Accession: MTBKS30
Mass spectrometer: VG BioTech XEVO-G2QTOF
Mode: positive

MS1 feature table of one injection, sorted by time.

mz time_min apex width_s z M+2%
646.275 2.58 1.4e2 4 - -
147.929 2.58 1.4e2 2 - -
159.964 2.58 1.1e2 4 - -
202.955 2.59 2.7e2 5 - -
985.384 2.59 1.6e2 2 - -
484.205 2.59 3.9e2 6 - -
343.214 2.59 2.4e2 3 - -
647.256 2.59 1.3e2 2 - -
354.004 2.59 1.2e2 4 - -
792.289 2.60 2.5e2 2 - -
158.003 2.60 1.6e2 4 - -
369.076 2.60 1.1e2 3 - -
168.068 2.60 3.3e2 2 - -
314.176 2.60 3.2e2 4 - -
177.051 2.60 2.9e2 1 - -
113.059 2.60 1.7e2 2 - -
265.160 2.60 1.7e2 2 - -
454.186 2.60 1.5e2 5 - -
171.992 2.61 3.3e2 1 - -
792.316 2.61 1.5e2 3 - -
308.091 2.61 1.5e2 1 - -
207.065 2.61 1.2e2 2 - -
142.085 2.61 1.1e2 2 - -
646.252 2.61 2.4e2 4 - -
184.988 2.61 1.3e2 3 - -
141.957 2.61 2.5e2 7 - -
646.262 2.61 2.0e2 4 - -
202.953 2.61 1.9e2 2 - -
111.021 2.62 2.8e2 2 - -
169.976 2.62 1.9e2 3 - -
984.326 2.62 1.8e2 1 - -
822.319 2.62 1.4e2 5 - -
186.958 2.62 3.2e2 3 - -
115.076 2.62 2.2e2 2 - -
474.101 2.62 3.0e2 1 - -
484.189 2.63 3.6e2 2 - -
199.986 2.63 1.4e2 1 - -
160.096 2.63 1.4e2 2 - -
182.962 2.63 1.3e2 1 - -
166.086 2.63 1.3e2 1 - -
193.070 2.63 3.8e2 4 - -
128.950 2.63 3.5e2 2 - -
501.139 2.63 2.9e2 5 - -
229.151 2.63 1.8e2 6 - -
258.139 2.63 1.4e2 4 - -
277.108 2.63 1.2e2 2 - -
474.105 2.63 3.8e2 2 - -
111.018 2.63 2.6e2 4 - -
273.061 2.63 1.5e2 2 - -
141.954 2.63 1.4e2 2 - -
202.945 2.63 1.1e2 2 - -
804.127 2.64 2.1e2 7 - -
130.969 2.64 2.1e2 6 - -
803.113 2.64 1.9e2 1 - -
169.087 2.64 1.4e2 8 - -
502.135 2.64 1.2e2 3 - -
137.059 2.66 3.7e2 6 - -
723.168 2.66 3.1e2 3 - -
164.040 2.66 2.4e2 6 - -
1090.227 2.66 1.8e2 4 - -
725.202 2.66 1.2e2 5 - -
1417.369 2.68 4.0e2 5 - -
182.984 2.68 2.8e2 11 - -
1417.414 2.68 2.7e2 4 - -
708.167 2.68 2.6e2 6 - -
761.110 2.68 1.2e2 6 - -
298.089 2.69 2.8e2 5 - -
1090.253 2.69 1.8e2 7 - -
708.213 2.69 1.7e2 4 - -
113.962 2.69 1.1e2 12 - -
726.247 2.72 1.7e2 8 - -
135.101 2.73 2.8e2 5 - -
403.570 2.73 2.4e2 5 - -
147.036 2.73 1.3e2 8 - -
718.132 2.73 1.3e2 4 - -
725.177 2.73 1.3e2 5 - -
449.212 2.73 1.1e2 6 - -
381.560 2.74 1.9e2 7 - -
630.245 2.74 1.1e2 3 - -
447.115 2.75 2.9e2 3 - -
661.154 2.75 2.4e2 6 - -
763.116 2.75 1.8e2 8 - -
662.191 2.75 1.6e2 7 - -
693.201 2.75 1.4e2 3 - -
531.125 2.75 1.1e2 6 - -
727.216 2.76 3.3e2 6 - -
747.132 2.76 3.1e2 6 - -
386.593 2.76 2.9e2 3 - -
658.167 2.76 2.2e2 8 - -
716.113 2.76 1.4e2 8 - -
157.050 2.76 1.4e2 6 - -
600.084 2.76 1.1e2 3 - -
307.161 2.77 2.7e2 3 - -
154.989 2.77 2.0e2 10 - -
809.139 2.77 1.5e2 5 - -
181.051 2.79 1.7e2 3 - -
662.172 2.79 1.5e2 8 - -
186.951 2.79 1.4e2 3 - -
721.252 2.80 2.9e2 3 - -
130.963 2.80 2.4e2 8 - -
169.085 2.80 1.6e2 15 - -
674.142 2.80 1.5e2 5 - -
519.154 2.81 1.7e2 6 - -
345.127 2.81 1.2e2 7 - -
130.967 2.82 2.8e2 6 - -
273.064 2.82 2.6e2 5 - -
146.057 2.82 2.6e2 3 - -
803.122 2.82 2.0e2 6 - -
659.162 2.82 2.0e2 6 - -
341.095 2.82 1.6e2 4 - -
209.094 2.82 1.3e2 6 - -
89.506 2.82 1.1e2 25 - -
1089.758 2.86 3.6e2 5 1 -
337.094 2.86 3.5e2 4 - -
724.201 2.86 2.7e2 6 - -
804.140 2.86 2.2e2 4 - -
341.072 2.86 2.2e2 7 - -
689.168 2.86 1.9e2 4 - -
535.134 2.86 1.9e2 5 - -
394.591 2.86 1.9e2 8 - -
382.567 2.86 1.5e2 4 - -
1415.357 2.87 3.2e2 6 - -
736.656 2.87 3.2e2 5 - -
734.650 2.87 2.1e2 7 2 -
323.052 2.87 1.5e2 5 - -
745.139 2.87 1.4e2 6 - -
725.175 2.87 1.3e2 3 - -
279.168 2.87 1.2e2 3 - -
139.038 2.87 1.2e2 7 - -
163.074 2.88 3.2e2 4 - -
726.246 2.88 2.9e2 6 - -
723.164 2.88 2.8e2 4 - -
344.120 2.88 1.4e2 6 - -
1413.381 2.88 1.2e2 6 - -
182.982 2.89 2.6e2 7 - -
1090.258 2.89 2.3e2 6 2 -
448.126 2.89 1.6e2 6 - -
807.195 2.89 1.5e2 6 - -
1089.243 2.89 1.3e2 5 - -
950.316 2.89 1.3e2 3 - -
142.086 2.90 4.0e2 7 - -
402.578 2.90 3.6e2 4 - -
111.020 2.90 2.8e2 9 - -
594.259 2.90 2.3e2 3 - -
190.085 2.90 2.2e2 6 - -
762.108 2.90 2.1e2 10 - -
172.078 2.90 2.1e2 3 - -
737.171 2.90 2.0e2 6 - -
728.184 2.90 1.4e2 6 - -
518.143 2.91 2.2e2 8 - -
531.118 2.91 2.1e2 7 - -
339.052 2.91 2.0e2 3 - -
516.136 2.91 1.5e2 4 - -
202.952 2.91 1.3e2 4 - -
739.174 2.91 1.3e2 7 - -
723.176 2.93 2.8e2 11 - -
382.060 2.93 1.9e2 9 - -
308.097 2.93 1.4e2 4 - -
658.164 2.93 1.3e2 4 - -
658.147 2.94 1.8e2 6 - -
724.218 2.94 1.7e2 4 - -
711.213 2.95 2.4e2 4 - -
182.986 2.95 2.2e2 8 - -
327.108 2.95 2.3e2 4 - -
209.044 2.95 2.2e2 4 - -
467.108 2.95 1.6e2 3 - -
356.103 2.96 2.9e2 4 - -
396.135 2.96 2.7e2 4 - -
319.081 2.96 2.1e2 5 - -
370.087 2.96 1.6e2 4 - -
113.962 2.96 1.6e2 4 - -
387.093 2.96 1.1e2 6 - -
179.031 2.99 2.8e2 7 - -
747.164 2.99 2.7e2 3 - -
128.950 2.99 2.5e2 15 - -
112.016 2.99 1.9e2 6 - -
129.054 2.99 1.8e2 4 - -
160.097 2.99 1.5e2 7 - -
127.071 2.99 1.3e2 6 - -
577.159 3.00 3.2e2 3 - -
186.955 3.00 2.8e2 3 - -
110.020 3.00 2.8e2 15 - -
341.135 3.00 2.8e2 4 - -
158.003 3.00 1.2e2 5 - -
184.983 3.00 1.2e2 5 - -
628.147 3.00 1.2e2 1 - -
721.154 3.00 1.1e2 5 - -
594.260 3.01 3.0e2 4 1 -
180.104 3.01 1.6e2 4 - -
147.045 3.01 1.4e2 10 - -
660.158 3.01 2.6e2 6 - -
171.995 3.01 1.9e2 4 - -
169.972 3.01 1.5e2 12 - -
113.965 3.01 1.2e2 11 - -
111.017 3.02 1.5e2 3 - -
157.052 3.02 1.1e2 5 - -
130.159 3.02 2.5e2 4 - -
261.123 3.02 2.0e2 3 - -
197.081 3.03 2.6e2 3 - -
447.111 3.03 2.5e2 3 - -
